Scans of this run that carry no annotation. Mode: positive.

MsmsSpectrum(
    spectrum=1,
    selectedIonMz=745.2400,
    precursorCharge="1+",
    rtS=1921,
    peak_list=[
    (184.0016,100),
    (467.3994,22),
    (485.4295,35),
    (593.7180,23),
    (597.4419,21),
    (604.6462,37),
    (646.5028,33),
    (647.5133,65),
    (670.5717,21),
    (672.0096,21),
    (685.5581,78),
    (686.5275,74),
    (687.5555,36),
    (708.8076,27),
    (709.6249,24),
    (726.6914,46),
    (727.6317,88),
    (728.6051,36)
]
)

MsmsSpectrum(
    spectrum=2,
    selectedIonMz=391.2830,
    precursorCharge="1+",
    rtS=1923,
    peak_list=[
    (71.0955,10),
    (113.0697,31),
    (148.9356,100),
    (166.9352,22),
    (261.1632,19),
    (279.0988,97),
    (373.2676,6)
]
)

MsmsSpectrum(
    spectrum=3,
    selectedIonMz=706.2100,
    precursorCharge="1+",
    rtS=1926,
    peak_list=[
    (184.0182,100),
    (431.1205,3),
    (432.1057,3),
    (447.1576,3),
    (449.1848,5),
    (521.5294,3),
    (565.5751,3),
    (671.2768,21),
    (688.6146,7),
    (689.3851,4)
]
)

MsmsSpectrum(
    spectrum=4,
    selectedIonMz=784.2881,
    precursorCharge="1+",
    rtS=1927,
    peak_list=[
    (183.9716,98),
    (185.0852,11),
    (208.0289,18),
    (390.4098,9),
    (421.3911,16),
    (599.5411,100),
    (600.6033,13),
    (643.7073,42),
    (667.2386,8),
    (686.7080,17),
    (697.4026,16),
    (723.7130,11),
    (724.6410,31),
    (725.5900,36),
    (748.4274,8),
    (765.5787,31),
    (766.5862,61),
    (767.6035,8)
]
)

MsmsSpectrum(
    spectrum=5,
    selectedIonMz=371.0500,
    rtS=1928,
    peak_list=[
    (116.9676,16),
    (195.0350,100),
    (268.9487,8),
    (310.9955,10),
    (329.0062,12),
    (353.0424,4),
    (355.0685,3),
    (371.0529,6)
]
)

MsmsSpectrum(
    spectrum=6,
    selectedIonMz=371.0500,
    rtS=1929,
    peak_list=[
    (128.9732,7),
    (147.0081,8),
    (194.9776,10),
    (241.1110,9),
    (259.1727,21),
    (295.0835,7),
    (311.0602,7),
    (329.0435,52),
    (353.1711,13),
    (355.1214,100),
    (355.9422,4)
]
)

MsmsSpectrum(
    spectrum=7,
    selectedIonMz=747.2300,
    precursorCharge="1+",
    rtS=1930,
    peak_list=[
    (183.9436,100),
    (184.9379,9),
    (388.1925,8),
    (389.3142,6),
    (547.5661,4),
    (562.2979,5),
    (605.6205,7),
    (606.5897,9),
    (624.5715,3),
    (649.6400,15),
    (659.0707,4),
    (660.0605,3),
    (662.8354,4),
    (687.6147,5),
    (711.3241,4),
    (728.6134,14),
    (729.5867,26),
    (730.6598,6)
]
)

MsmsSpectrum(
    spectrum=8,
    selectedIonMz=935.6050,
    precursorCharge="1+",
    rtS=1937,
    peak_list=[
    (335.2898,15),
    (483.5427,14),
    (626.6329,17),
    (660.7369,18),
    (768.6614,18),
    (807.7318,19),
    (816.5094,52),
    (833.7007,27),
    (845.7450,17),
    (848.6461,14),
    (850.6897,23),
    (873.5914,100),
    (875.9041,16),
    (876.7317,14),
    (891.5450,15),
    (894.3708,19),
    (899.5176,23),
    (917.6650,70)
]
)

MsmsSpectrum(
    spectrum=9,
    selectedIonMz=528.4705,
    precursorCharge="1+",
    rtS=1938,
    peak_list=[
    (273.2157,11),
    (371.4252,8),
    (391.3392,11),
    (409.4328,9),
    (430.4997,11),
    (437.1589,8),
    (445.4349,8),
    (447.4158,48),
    (464.6829,16),
    (465.4754,50),
    (468.4210,16),
    (469.9430,18),
    (483.3736,100),
    (484.3721,12),
    (493.5103,10),
    (510.4745,77),
    (511.4388,59),
    (519.4159,13)
]
)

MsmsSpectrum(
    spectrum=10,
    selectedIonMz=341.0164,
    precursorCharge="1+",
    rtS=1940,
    peak_list=[
    (199.2542,4),
    (253.2524,5),
    (281.3464,11),
    (283.2418,4),
    (284.3202,4),
    (285.3101,5),
    (296.2231,3),
    (298.3259,3),
    (299.2542,4),
    (305.3366,38),
    (306.2509,6),
    (322.2847,7),
    (323.3475,100),
    (324.3929,15),
    (325.0455,12),
    (325.9793,12)
]
)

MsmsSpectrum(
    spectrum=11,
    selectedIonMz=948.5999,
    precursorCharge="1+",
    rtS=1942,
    peak_list=[
    (550.2512,22),
    (601.7318,16),
    (716.7161,17),
    (771.6714,23),
    (786.5577,17),
    (800.8188,17),
    (804.1434,18),
    (806.1760,30),
    (846.9795,20),
    (861.5656,69),
    (863.6984,32),
    (873.5765,20),
    (886.4764,17),
    (889.3038,28),
    (910.6466,19),
    (912.5667,25),
    (930.6774,100),
    (931.7769,21)
]
)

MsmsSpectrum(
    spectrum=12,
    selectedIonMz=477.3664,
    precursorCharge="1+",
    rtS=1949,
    peak_list=[
    (108.9807,29),
    (109.1009,62),
    (137.1316,39),
    (165.0526,28),
    (185.0495,26),
    (358.8431,40),
    (417.8557,100),
    (419.8535,41),
    (430.4961,30)
]
)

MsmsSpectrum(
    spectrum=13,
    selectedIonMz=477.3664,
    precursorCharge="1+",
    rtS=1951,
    peak_list=[
    (154.9939,8),
    (213.0769,4),
    (281.1196,4),
    (351.2357,6),
    (362.2720,6),
    (370.1406,16),
    (403.3305,9),
    (417.3004,18),
    (418.2090,5),
    (419.3253,12),
    (420.2832,10),
    (429.3735,6),
    (431.4962,7),
    (432.4606,31),
    (435.0964,6),
    (459.3914,100),
    (460.2493,44),
    (468.8765,7)
]
)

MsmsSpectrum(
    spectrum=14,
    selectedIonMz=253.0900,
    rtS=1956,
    peak_list=[
    (109.1244,7),
    (123.1498,10),
    (151.1082,7),
    (169.0681,7),
    (175.1591,9),
    (177.0400,3),
    (179.0549,4),
    (193.1517,24),
    (194.9775,57),
    (197.0664,11),
    (207.2256,22),
    (208.1990,4),
    (210.1090,4),
    (211.0386,88),
    (217.2331,19),
    (235.1423,100),
    (236.0679,6)
]
)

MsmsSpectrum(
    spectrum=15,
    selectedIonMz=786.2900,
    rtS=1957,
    peak_list=[
    (184.0687,69),
    (208.0398,5),
    (550.4600,7),
    (578.5937,5),
    (579.5748,9),
    (600.5277,6),
    (601.5797,100),
    (603.5653,6),
    (645.6268,21),
    (687.7131,6),
    (688.6876,9),
    (724.2131,10),
    (726.6178,15),
    (727.5269,7),
    (741.5369,5),
    (754.6499,5),
    (767.7797,15),
    (768.6490,32)
]
)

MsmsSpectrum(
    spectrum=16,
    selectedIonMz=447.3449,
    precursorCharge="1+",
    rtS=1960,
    peak_list=[
    (85.0463,21),
    (99.0984,19),
    (141.0483,72),
    (148.9790,6),
    (167.0886,4),
    (195.0037,5),
    (289.1192,100),
    (307.1602,43),
    (341.4212,4),
    (342.7591,6),
    (391.1889,4),
    (402.2535,8),
    (405.3516,3),
    (429.3821,15),
    (430.4148,4),
    (431.0621,90)
]
)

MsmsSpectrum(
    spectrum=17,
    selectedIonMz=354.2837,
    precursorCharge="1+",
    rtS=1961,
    peak_list=[
    (103.0796,100),
    (175.0740,68),
    (266.9811,6),
    (309.1992,4),
    (337.2628,37)
]
)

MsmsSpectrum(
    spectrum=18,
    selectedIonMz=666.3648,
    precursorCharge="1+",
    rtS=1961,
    peak_list=[
    (223.0507,4),
    (271.2045,6),
    (279.1131,8),
    (335.1752,10),
    (433.1506,6),
    (453.1210,8),
    (509.1821,40),
    (565.2457,12),
    (621.3074,100)
]
)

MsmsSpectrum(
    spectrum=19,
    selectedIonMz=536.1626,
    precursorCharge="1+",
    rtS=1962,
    peak_list=[
    (149.0442,58),
    (167.0546,14),
    (221.0831,13),
    (223.0621,11),
    (225.0419,5),
    (239.0932,6),
    (281.0499,79),
    (299.0605,100),
    (320.9181,7),
    (322.9138,4),
    (326.9637,6),
    (341.0161,11),
    (344.9746,25),
    (358.8429,5),
    (359.0272,16),
    (415.0348,47),
    (417.8552,19),
    (476.8683,19)
]
)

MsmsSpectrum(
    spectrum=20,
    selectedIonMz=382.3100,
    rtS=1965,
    peak_list=[
    (103.0365,100),
    (175.1079,62),
    (222.1824,3),
    (319.1766,6),
    (322.2604,6),
    (323.3835,6),
    (324.2603,3),
    (336.2994,3),
    (337.2054,21),
    (346.4229,3),
    (347.2993,3),
    (364.2435,42),
    (365.2834,11)
]
)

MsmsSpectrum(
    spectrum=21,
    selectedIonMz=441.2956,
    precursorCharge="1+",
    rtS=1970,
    peak_list=[
    (128.9788,9),
    (253.2200,9),
    (267.2493,10),
    (269.2422,35),
    (283.2582,34),
    (287.2646,13),
    (301.2247,9),
    (315.1891,26),
    (329.2202,13),
    (381.2096,35),
    (383.2117,10),
    (384.3629,19),
    (385.2731,100),
    (395.4114,14),
    (396.2838,25),
    (399.2972,10),
    (423.3050,68),
    (424.3806,44)
]
)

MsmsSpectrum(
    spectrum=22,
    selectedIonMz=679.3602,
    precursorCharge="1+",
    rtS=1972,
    peak_list=[
    (183.9708,26),
    (317.3121,14),
    (494.4965,18),
    (509.3624,15),
    (538.4219,18),
    (574.4604,16),
    (575.3962,22),
    (581.5527,23),
    (618.8577,22),
    (619.6238,16),
    (620.3043,15),
    (621.5067,34),
    (643.5570,15),
    (644.4787,15),
    (646.5564,15),
    (660.9575,34),
    (661.6093,100),
    (662.5423,63)
]
)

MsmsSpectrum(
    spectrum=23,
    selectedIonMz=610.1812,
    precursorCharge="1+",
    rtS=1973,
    peak_list=[
    (149.0442,16),
    (167.0547,4),
    (221.0834,29),
    (239.0937,15),
    (266.9987,4),
    (281.0502,14),
    (285.0084,33),
    (299.0606,18),
    (344.9750,5),
    (355.0685,100),
    (400.9829,13),
    (415.0353,11),
    (418.9933,7)
]
)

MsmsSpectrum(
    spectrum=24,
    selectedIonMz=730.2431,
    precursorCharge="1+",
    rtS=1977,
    peak_list=[
    (184.0657,34),
    (223.0036,14),
    (281.0189,22),
    (297.0307,11),
    (341.0807,7),
    (355.1237,40),
    (371.0836,50),
    (429.0832,100),
    (445.1385,85),
    (511.2741,8),
    (519.2263,9),
    (589.5265,37),
    (632.6595,7),
    (666.6932,7),
    (667.3146,30),
    (670.5723,17),
    (671.5884,7),
    (712.6852,11)
]
)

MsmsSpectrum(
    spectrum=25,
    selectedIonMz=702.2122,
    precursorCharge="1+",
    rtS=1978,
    peak_list=[
    (297.0985,16),
    (306.0634,29),
    (364.3600,33),
    (429.2868,25),
    (445.2670,23),
    (462.6864,18),
    (484.2934,34),
    (517.5251,24),
    (562.5500,30),
    (639.5601,14),
    (642.5160,17),
    (644.6892,18),
    (646.4285,22),
    (666.6687,13),
    (667.3009,41),
    (683.7097,35),
    (684.6111,100),
    (685.6464,53)
]
)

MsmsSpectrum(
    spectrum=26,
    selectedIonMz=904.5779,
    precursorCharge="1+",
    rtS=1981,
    peak_list=[
    (445.2866,10),
    (563.2437,17),
    (571.5273,10),
    (599.6230,36),
    (605.6520,17),
    (611.7839,10),
    (719.6986,19),
    (799.7043,13),
    (816.5245,100),
    (817.5176,63),
    (818.6495,18),
    (845.6578,27),
    (854.6553,12),
    (868.3728,21),
    (872.6381,26),
    (873.4580,14),
    (886.5144,60),
    (887.6482,28)
]
)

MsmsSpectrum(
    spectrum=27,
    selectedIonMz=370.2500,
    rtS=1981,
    peak_list=[
    (243.1006,8),
    (258.1240,13),
    (299.1629,20),
    (314.1865,100),
    (324.3244,6),
    (355.2254,33),
    (370.2485,33)
]
)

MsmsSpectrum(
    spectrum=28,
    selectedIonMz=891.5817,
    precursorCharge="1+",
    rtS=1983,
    peak_list=[
    (505.2635,34),
    (590.3691,45),
    (610.3551,56),
    (622.3517,76),
    (627.6948,37),
    (628.4731,66),
    (646.3486,69),
    (684.3969,52),
    (702.3519,53),
    (706.6852,82),
    (730.5072,36),
    (772.6155,57),
    (786.5519,39),
    (803.6537,96),
    (804.5453,42),
    (828.6688,100),
    (846.3682,39),
    (873.8258,93)
]
)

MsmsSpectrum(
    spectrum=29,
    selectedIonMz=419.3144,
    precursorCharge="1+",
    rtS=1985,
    peak_list=[
    (85.1131,15),
    (99.0299,3),
    (113.0544,9),
    (127.0573,53),
    (141.0580,12),
    (148.9333,12),
    (261.0497,23),
    (275.0837,100),
    (279.1432,4),
    (289.0938,21),
    (293.1057,19),
    (307.1341,5)
]
)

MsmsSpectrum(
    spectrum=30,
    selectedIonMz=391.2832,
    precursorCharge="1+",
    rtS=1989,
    peak_list=[
    (113.0464,31),
    (148.9271,100),
    (167.0029,23),
    (261.0648,24),
    (278.2734,3),
    (279.1210,99),
    (373.2870,10)
]
)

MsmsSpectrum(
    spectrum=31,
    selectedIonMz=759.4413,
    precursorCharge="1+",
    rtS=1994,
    peak_list=[
    (149.0440,4),
    (179.1056,5),
    (184.0723,100),
    (185.0760,11),
    (219.1730,12),
    (234.1602,7),
    (299.0591,4),
    (307.1149,14),
    (363.1769,12)
]
)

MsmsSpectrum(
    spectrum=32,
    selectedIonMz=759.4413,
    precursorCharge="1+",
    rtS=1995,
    peak_list=[
    (183.9892,22),
    (280.9790,9),
    (281.9282,8),
    (307.0788,3),
    (429.1304,4),
    (430.1191,4),
    (485.3127,15),
    (503.1438,5),
    (504.1863,10),
    (525.3021,4),
    (541.2799,29),
    (581.3692,7),
    (647.3186,57),
    (699.5699,4),
    (703.4014,100),
    (704.0409,5),
    (741.4900,8)
]
)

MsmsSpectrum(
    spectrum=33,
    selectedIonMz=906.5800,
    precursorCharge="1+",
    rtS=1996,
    peak_list=[
    (355.1136,43),
    (429.0961,88),
    (430.1216,14),
    (624.3640,13),
    (633.5052,14),
    (645.6356,22),
    (646.4795,38),
    (721.6331,21),
    (817.5630,16),
    (818.5499,22),
    (819.4907,42),
    (846.6960,23),
    (848.7990,20),
    (850.4948,12),
    (870.4683,20),
    (873.0365,12),
    (888.5642,100),
    (889.6658,21)
]
)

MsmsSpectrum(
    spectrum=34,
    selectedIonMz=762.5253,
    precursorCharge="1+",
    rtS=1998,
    peak_list=[
    (183.9829,27),
    (577.5521,100),
    (621.5708,19),
    (717.5179,3),
    (744.5663,6)
]
)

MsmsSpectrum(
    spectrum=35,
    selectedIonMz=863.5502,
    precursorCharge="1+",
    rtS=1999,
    peak_list=[
    (207.9681,13),
    (431.3044,10),
    (575.5565,12),
    (604.0571,10),
    (645.3324,10),
    (656.5885,18),
    (678.6144,100),
    (696.7675,11),
    (775.6138,10),
    (776.5737,58),
    (781.6746,8),
    (786.6063,11),
    (804.0715,14),
    (804.6786,55),
    (805.7255,17),
    (815.4723,19),
    (845.6455,58),
    (854.6378,8)
]
)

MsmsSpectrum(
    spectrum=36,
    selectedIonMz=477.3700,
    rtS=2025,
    peak_list=[
    (225.0985,4),
    (265.2660,3),
    (370.1486,6),
    (403.2468,4),
    (414.4738,7),
    (417.3601,6),
    (419.2577,6),
    (431.3398,14),
    (432.2999,100),
    (441.3445,5),
    (459.4693,40),
    (460.3103,17)
]
)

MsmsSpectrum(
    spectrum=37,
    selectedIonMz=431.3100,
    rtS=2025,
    peak_list=[
    (98.9838,100),
    (125.1321,6),
    (149.0227,15),
    (208.9520,36),
    (210.9491,19),
    (311.2928,4),
    (320.9173,6),
    (343.0156,8),
    (361.0245,13)
]
)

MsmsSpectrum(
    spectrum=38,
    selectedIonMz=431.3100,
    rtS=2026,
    peak_list=[
    (99.0764,10),
    (125.0404,76),
    (139.0475,8),
    (141.0371,41),
    (208.9331,15),
    (237.0362,20),
    (273.0609,31),
    (289.0735,51),
    (291.1745,11),
    (307.1370,51),
    (311.2445,8),
    (318.9138,43),
    (320.8651,100),
    (341.2228,8),
    (342.0212,8),
    (343.0014,34),
    (386.1122,12),
    (413.2837,18)
]
)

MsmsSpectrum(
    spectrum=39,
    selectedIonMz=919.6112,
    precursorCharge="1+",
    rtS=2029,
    peak_list=[
    (405.9338,25),
    (591.3972,24),
    (592.3481,27),
    (659.5760,36),
    (677.5929,27),
    (757.6240,40),
    (770.7095,79),
    (771.4948,33),
    (799.6509,34),
    (801.6340,24),
    (817.7223,55),
    (832.8630,27),
    (845.7590,31),
    (856.4979,29),
    (857.4047,28),
    (861.5247,36),
    (883.4998,40),
    (901.6616,100)
]
)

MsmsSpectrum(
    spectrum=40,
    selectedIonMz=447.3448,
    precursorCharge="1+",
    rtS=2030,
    peak_list=[
    (141.0345,67),
    (148.9691,7),
    (167.1113,3),
    (287.7019,4),
    (289.1107,100),
    (307.2002,43),
    (373.3498,3),
    (384.2770,5),
    (387.3401,4),
    (402.2440,6),
    (429.2091,17),
    (430.1992,4),
    (431.0914,56)
]
)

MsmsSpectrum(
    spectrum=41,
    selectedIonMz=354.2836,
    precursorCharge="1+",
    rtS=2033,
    peak_list=[
    (103.0558,100),
    (175.0503,72),
    (309.2849,4),
    (336.3848,8),
    (337.2439,33)
]
)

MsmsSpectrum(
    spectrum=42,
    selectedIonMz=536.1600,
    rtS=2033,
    peak_list=[
    (149.0442,61),
    (167.0546,13),
    (221.0833,11),
    (223.0625,9),
    (239.0939,6),
    (281.0500,74),
    (299.0606,100),
    (320.9179,9),
    (326.9644,7),
    (341.0164,9),
    (344.9749,29),
    (358.8427,8),
    (359.0271,13),
    (392.8473,4),
    (415.0350,30),
    (417.8558,30),
    (424.2105,6),
    (476.8690,17)
]
)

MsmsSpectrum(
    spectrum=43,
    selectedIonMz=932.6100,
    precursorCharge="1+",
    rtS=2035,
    peak_list=[
    (451.2437,7),
    (506.3044,10),
    (530.3254,8),
    (627.6742,20),
    (668.5944,9),
    (708.6218,11),
    (745.3981,10),
    (788.7059,8),
    (800.1383,8),
    (813.6017,19),
    (837.4841,11),
    (845.5630,19),
    (852.7108,7),
    (856.7131,9),
    (870.2521,23),
    (896.4017,9),
    (914.6403,100),
    (915.6453,14)
]
)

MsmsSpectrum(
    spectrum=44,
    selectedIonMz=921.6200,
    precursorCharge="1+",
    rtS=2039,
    peak_list=[
    (333.3284,23),
    (551.3351,23),
    (562.4570,37),
    (596.3554,33),
    (609.4899,44),
    (721.2701,33),
    (733.6746,33),
    (767.6304,22),
    (803.4709,74),
    (834.6073,66),
    (836.7064,54),
    (858.8368,40),
    (861.6569,38),
    (862.6168,25),
    (876.8395,38),
    (885.7109,78),
    (903.6963,100),
    (904.6069,25)
]
)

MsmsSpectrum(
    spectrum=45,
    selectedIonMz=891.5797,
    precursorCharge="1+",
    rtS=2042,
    peak_list=[
    (219.1245,12),
    (516.2955,13),
    (596.3711,15),
    (646.3425,16),
    (647.6013,58),
    (652.6722,14),
    (706.6149,75),
    (786.7133,15),
    (789.6486,12),
    (804.3865,22),
    (806.2947,14),
    (831.7202,28),
    (832.5673,12),
    (846.7723,19),
    (855.5160,12),
    (859.7660,13),
    (873.6331,100),
    (874.6764,14)
]
)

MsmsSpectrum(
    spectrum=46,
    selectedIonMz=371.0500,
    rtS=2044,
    peak_list=[
    (128.9945,6),
    (147.0569,3),
    (194.9724,12),
    (241.1243,8),
    (259.2036,22),
    (294.9909,5),
    (310.9856,7),
    (325.3186,4),
    (329.0000,60),
    (352.4071,3),
    (353.1172,13),
    (355.0869,100),
    (356.0320,3)
]
)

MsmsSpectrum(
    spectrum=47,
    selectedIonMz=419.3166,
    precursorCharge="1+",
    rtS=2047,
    peak_list=[
    (85.1036,15),
    (113.1275,5),
    (127.0614,45),
    (141.1233,8),
    (148.9981,24),
    (261.1306,16),
    (275.0906,100),
    (289.1450,19),
    (293.1706,19),
    (307.2594,3),
    (401.2067,5)
]
)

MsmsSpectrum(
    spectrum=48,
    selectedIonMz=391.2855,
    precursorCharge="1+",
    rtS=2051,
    peak_list=[
    (71.0846,11),
    (113.0466,31),
    (148.9849,100),
    (166.9841,20),
    (261.0559,23),
    (279.1191,99),
    (373.2906,7)
]
)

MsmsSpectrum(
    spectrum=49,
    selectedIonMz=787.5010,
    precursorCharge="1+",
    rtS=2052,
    peak_list=[
    (183.9808,100),
    (219.1418,16),
    (350.2017,9),
    (468.1915,22),
    (524.3802,54),
    (569.4794,20),
    (602.6165,72),
    (630.1450,12),
    (646.6458,11),
    (663.6479,17),
    (727.4492,11),
    (729.5101,11),
    (742.6686,17),
    (744.5863,8),
    (751.7799,9),
    (768.9589,21),
    (769.6531,55),
    (770.5931,12)
]
)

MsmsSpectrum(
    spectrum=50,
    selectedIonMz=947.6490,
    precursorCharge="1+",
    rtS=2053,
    peak_list=[
    (593.2614,65),
    (594.3174,43),
    (650.4525,31),
    (660.4296,39),
    (683.5477,71),
    (771.6583,30),
    (772.6295,75),
    (826.6293,39),
    (837.0367,32),
    (841.6920,52),
    (859.8090,32),
    (860.6431,40),
    (887.6964,32),
    (888.6975,31),
    (889.7285,39),
    (911.6473,100),
    (929.7750,100),
    (938.3583,90)
]
)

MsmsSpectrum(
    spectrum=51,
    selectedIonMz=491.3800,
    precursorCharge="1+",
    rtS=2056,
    peak_list=[
    (269.1933,7),
    (377.3804,6),
    (387.4265,9),
    (401.3936,6),
    (403.1624,10),
    (415.2756,6),
    (428.3399,14),
    (431.1816,22),
    (433.4457,17),
    (435.2391,13),
    (437.2607,6),
    (445.6689,10),
    (446.3925,22),
    (447.3503,6),
    (455.3689,15),
    (472.4581,7),
    (473.4945,100),
    (474.4723,15)
]
)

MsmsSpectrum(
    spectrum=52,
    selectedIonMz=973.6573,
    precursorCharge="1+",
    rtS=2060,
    peak_list=[
    (351.9414,22),
    (362.6876,23),
    (369.1175,23),
    (461.6710,27),
    (463.3684,20),
    (553.1450,21),
    (577.3576,34),
    (648.8593,28),
    (849.5774,25),
    (852.5945,25),
    (897.5446,55),
    (913.9430,53),
    (915.7302,25),
    (938.5673,26),
    (939.6870,27),
    (943.9729,50),
    (955.7722,100),
    (956.5330,44)
]
)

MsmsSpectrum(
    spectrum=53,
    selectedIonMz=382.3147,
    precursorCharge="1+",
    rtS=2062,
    peak_list=[
    (103.0250,100),
    (175.1066,72),
    (222.2229,4),
    (254.1722,3),
    (265.2554,3),
    (294.3438,3),
    (305.2862,4),
    (306.3373,4),
    (322.1520,7),
    (325.3085,3),
    (336.2904,8),
    (337.3477,27),
    (346.3119,6),
    (364.2904,36),
    (365.3167,12)
]
)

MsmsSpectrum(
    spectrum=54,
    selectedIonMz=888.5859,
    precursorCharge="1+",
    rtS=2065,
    peak_list=[
    (455.3931,31),
    (456.3901,25),
    (468.2571,7),
    (628.5641,7),
    (703.7379,100),
    (715.1757,6),
    (790.5809,7),
    (800.5889,80),
    (801.6432,30),
    (803.7035,11),
    (815.4792,6),
    (829.7324,9),
    (830.6708,13),
    (852.5604,17),
    (856.6313,10),
    (857.6688,40),
    (870.6417,27),
    (871.6969,12)
]
)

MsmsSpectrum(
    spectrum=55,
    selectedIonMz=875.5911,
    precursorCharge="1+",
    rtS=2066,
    peak_list=[
    (219.1531,19),
    (362.2292,17),
    (524.3618,12),
    (552.3694,27),
    (576.6205,11),
    (690.7465,100),
    (714.2938,10),
    (770.5496,60),
    (771.8763,12),
    (787.6157,16),
    (788.7898,21),
    (812.6388,19),
    (817.7285,10),
    (830.6876,41),
    (839.8040,11),
    (843.7373,11),
    (844.6669,17),
    (857.6224,50)
]
)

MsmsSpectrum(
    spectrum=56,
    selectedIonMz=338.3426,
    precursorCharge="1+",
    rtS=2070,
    peak_list=[
    (93.0091,4),
    (111.0695,3),
    (123.1245,4),
    (149.1175,6),
    (163.0869,5),
    (184.1272,3),
    (212.1711,3),
    (226.2563,4),
    (240.1906,8),
    (254.1443,6),
    (268.2022,3),
    (279.3430,3),
    (280.1722,4),
    (292.2684,4),
    (293.2366,20),
    (303.2513,38),
    (320.3149,33),
    (321.2723,100)
]
)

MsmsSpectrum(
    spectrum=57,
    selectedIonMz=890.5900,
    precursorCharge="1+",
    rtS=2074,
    peak_list=[
    (457.1875,11),
    (585.6297,10),
    (606.3896,29),
    (651.5293,21),
    (687.8337,16),
    (705.6432,100),
    (706.4254,14),
    (792.6681,11),
    (801.5950,15),
    (802.6450,46),
    (803.5999,74),
    (814.4291,13),
    (827.7092,14),
    (831.6400,10),
    (842.5143,12),
    (859.6764,16),
    (871.8030,12),
    (872.7935,47)
]
)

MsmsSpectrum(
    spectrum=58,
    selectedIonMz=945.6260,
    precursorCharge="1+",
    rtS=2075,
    peak_list=[
    (101.9914,9),
    (104.9187,8),
    (148.1219,7),
    (163.1111,32),
    (204.7811,7),
    (219.1735,100),
    (263.9844,8),
    (313.1365,6),
    (334.1752,10),
    (336.6978,8),
    (358.9780,8),
    (379.7682,8),
    (420.7533,9),
    (496.2840,9),
    (552.3376,12),
    (670.7059,7),
    (745.3488,8),
    (926.3284,8)
]
)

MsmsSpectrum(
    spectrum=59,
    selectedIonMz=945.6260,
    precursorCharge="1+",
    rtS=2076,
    peak_list=[
    (219.2629,17),
    (362.1742,36),
    (468.1709,12),
    (496.3427,9),
    (498.3499,32),
    (524.4041,20),
    (552.4762,66),
    (592.2555,80),
    (630.3546,12),
    (647.8197,9),
    (658.6083,11),
    (714.5393,17),
    (742.5410,10),
    (770.6566,100),
    (860.5873,9),
    (883.5088,11),
    (900.7161,39),
    (927.6732,24)
]
)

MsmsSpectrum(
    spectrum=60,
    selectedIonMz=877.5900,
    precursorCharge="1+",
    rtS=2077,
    peak_list=[
    (577.5800,22),
    (578.7151,26),
    (581.3972,21),
    (604.8571,19),
    (647.6368,26),
    (692.7535,54),
    (693.5499,31),
    (747.5874,22),
    (759.7386,29),
    (790.3015,77),
    (791.6051,58),
    (792.4752,26),
    (817.7782,34),
    (832.6213,100),
    (841.6194,55),
    (847.6399,24),
    (859.7142,93),
    (860.8984,21)
]
)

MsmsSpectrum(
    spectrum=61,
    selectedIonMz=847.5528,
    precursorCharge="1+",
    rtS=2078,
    peak_list=[
    (117.1341,6),
    (181.0449,6),
    (182.1724,6),
    (184.0724,100),
    (185.0757,13),
    (188.1162,6),
    (214.0290,7),
    (219.1745,13),
    (220.1790,9),
    (316.8358,6),
    (462.7756,7),
    (486.7440,6),
    (660.5414,8),
    (664.4937,40),
    (825.7931,6)
]
)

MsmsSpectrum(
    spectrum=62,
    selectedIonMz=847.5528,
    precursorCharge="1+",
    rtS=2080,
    peak_list=[
    (184.0592,20),
    (552.4597,22),
    (563.3473,15),
    (564.3947,22),
    (565.3528,28),
    (566.4427,21),
    (633.3333,23),
    (634.4487,19),
    (661.8434,18),
    (662.7495,100),
    (664.7069,15),
    (690.7802,15),
    (745.4056,13),
    (759.7316,16),
    (770.5911,56),
    (787.8365,29),
    (788.6646,97),
    (829.6124,69)
]
)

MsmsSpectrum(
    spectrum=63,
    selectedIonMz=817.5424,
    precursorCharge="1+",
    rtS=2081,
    peak_list=[
    (163.1111,8),
    (184.0725,100),
    (185.0764,14),
    (195.0017,9),
    (219.1737,18),
    (313.2739,9),
    (336.1930,7),
    (433.2301,13),
    (487.2179,7),
    (505.2327,12),
    (573.4822,5),
    (632.5671,6)
]
)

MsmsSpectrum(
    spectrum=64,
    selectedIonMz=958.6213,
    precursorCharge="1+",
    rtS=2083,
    peak_list=[
    (616.5384,15),
    (630.3395,22),
    (737.5101,18),
    (758.9055,15),
    (800.6039,18),
    (829.9250,19),
    (838.3982,18),
    (839.6942,23),
    (856.7371,46),
    (868.8258,15),
    (871.7617,54),
    (896.3711,34),
    (899.9031,14),
    (901.0686,24),
    (920.6991,18),
    (922.5800,58),
    (926.8427,18),
    (940.9224,100)
]
)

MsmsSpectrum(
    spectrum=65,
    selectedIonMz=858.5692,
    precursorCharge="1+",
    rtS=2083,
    peak_list=[
    (119.8754,5),
    (120.9662,10),
    (132.9834,5),
    (156.0994,5),
    (184.0724,51),
    (207.9972,100),
    (247.1547,6),
    (305.9786,6),
    (313.8005,5),
    (487.2214,8),
    (527.9310,5),
    (544.8177,5),
    (552.8991,6),
    (651.5357,13),
    (673.5114,36),
    (673.6364,5),
    (673.6687,4),
    (771.4844,56)
]
)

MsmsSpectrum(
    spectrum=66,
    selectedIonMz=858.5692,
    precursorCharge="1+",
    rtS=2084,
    peak_list=[
    (207.9465,5),
    (308.0731,3),
    (508.4450,5),
    (651.6544,11),
    (655.6451,4),
    (672.6859,4),
    (673.5875,100),
    (717.6708,3),
    (760.6481,5),
    (771.6123,50),
    (772.7909,5),
    (826.6910,5),
    (840.6881,12)
]
)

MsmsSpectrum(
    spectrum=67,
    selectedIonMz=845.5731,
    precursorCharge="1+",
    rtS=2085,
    peak_list=[
    (163.1114,6),
    (184.0725,32),
    (217.1579,12),
    (219.1731,100),
    (260.1617,10),
    (346.1730,8),
    (662.4749,4)
]
)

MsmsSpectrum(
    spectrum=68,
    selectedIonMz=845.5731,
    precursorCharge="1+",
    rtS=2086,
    peak_list=[
    (217.0477,14),
    (219.0911,31),
    (346.1284,16),
    (507.3596,4),
    (564.3134,100),
    (576.2968,12),
    (631.3391,5),
    (632.3269,61),
    (660.7156,14),
    (687.6267,4),
    (688.5017,15),
    (744.5770,7),
    (782.6621,4),
    (827.6177,8)
]
)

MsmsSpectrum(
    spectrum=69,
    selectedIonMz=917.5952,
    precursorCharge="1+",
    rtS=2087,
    peak_list=[
    (219.1191,26),
    (524.2582,33),
    (552.4243,25),
    (592.2141,62),
    (631.4643,16),
    (648.4125,24),
    (704.2008,20),
    (714.6145,18),
    (732.4952,16),
    (770.5519,100),
    (826.6686,13),
    (830.6235,23),
    (832.5718,16),
    (852.7036,17),
    (857.6255,44),
    (882.5529,18),
    (899.5667,95),
    (900.6919,28)
]
)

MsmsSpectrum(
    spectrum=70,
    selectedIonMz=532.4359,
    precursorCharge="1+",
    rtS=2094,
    peak_list=[
    (227.0169,4),
    (237.1172,5),
    (304.1176,4),
    (321.2632,6),
    (427.2775,7),
    (431.3008,8),
    (432.3815,5),
    (433.3242,100),
    (433.9276,5),
    (446.8271,4),
    (451.3408,8),
    (469.4127,18),
    (471.3087,4),
    (472.3486,12),
    (473.2291,10),
    (487.4549,62),
    (514.3711,36),
    (515.4072,38)
]
)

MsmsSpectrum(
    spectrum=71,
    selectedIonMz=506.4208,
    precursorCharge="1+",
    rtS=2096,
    peak_list=[
    (122.9844,3),
    (141.0847,4),
    (155.1373,10),
    (307.2086,6),
    (376.2039,4),
    (419.3363,5),
    (425.2923,4),
    (443.2773,11),
    (446.7638,4),
    (447.4547,4),
    (461.2860,100),
    (471.3017,5),
    (487.5660,3),
    (488.4063,23),
    (489.2327,18),
    (497.6896,8)
]
)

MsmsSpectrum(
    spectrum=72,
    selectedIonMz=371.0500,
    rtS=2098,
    peak_list=[
    (128.9777,10),
    (147.0172,8),
    (195.0232,23),
    (241.0721,10),
    (259.1321,32),
    (268.7986,5),
    (294.9983,11),
    (310.9062,11),
    (325.2268,6),
    (326.2723,4),
    (328.9625,100),
    (352.4313,6),
    (353.0869,22),
    (355.0640,32)
]
)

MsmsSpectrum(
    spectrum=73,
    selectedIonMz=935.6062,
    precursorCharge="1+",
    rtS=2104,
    peak_list=[
    (306.0369,19),
    (514.5989,14),
    (575.2037,13),
    (581.1464,14),
    (611.3854,14),
    (623.6421,14),
    (636.6553,20),
    (640.5929,13),
    (764.6943,16),
    (795.9553,17),
    (815.6544,37),
    (816.5492,32),
    (848.6559,20),
    (873.1633,23),
    (873.7755,52),
    (875.4833,16),
    (899.8124,27),
    (917.6987,100)
]
)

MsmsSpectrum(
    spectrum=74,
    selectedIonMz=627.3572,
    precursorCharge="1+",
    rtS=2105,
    peak_list=[
    (194.9160,36),
    (199.0945,3),
    (203.1269,3),
    (269.1769,5),
    (340.0909,3),
    (341.2505,100),
    (342.1320,6),
    (379.2666,3),
    (395.3431,7),
    (442.4222,5),
    (529.4935,3),
    (563.5333,4),
    (564.5835,6),
    (569.4584,5),
    (582.4782,8),
    (608.8629,6),
    (609.5793,16),
    (610.2606,7)
]
)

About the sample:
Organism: Mus musculus
MS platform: LTQ Orbitrap Velos
Study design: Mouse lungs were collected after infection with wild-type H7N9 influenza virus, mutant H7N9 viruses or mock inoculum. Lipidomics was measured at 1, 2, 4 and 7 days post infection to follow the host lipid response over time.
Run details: material: lung; method: lipidomics LC-MS/MS positive mode, LTQ Orbitrap Velos; time: 1 days
Study: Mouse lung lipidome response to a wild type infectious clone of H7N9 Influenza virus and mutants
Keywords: omics, lipidomics, H7N9
Accession: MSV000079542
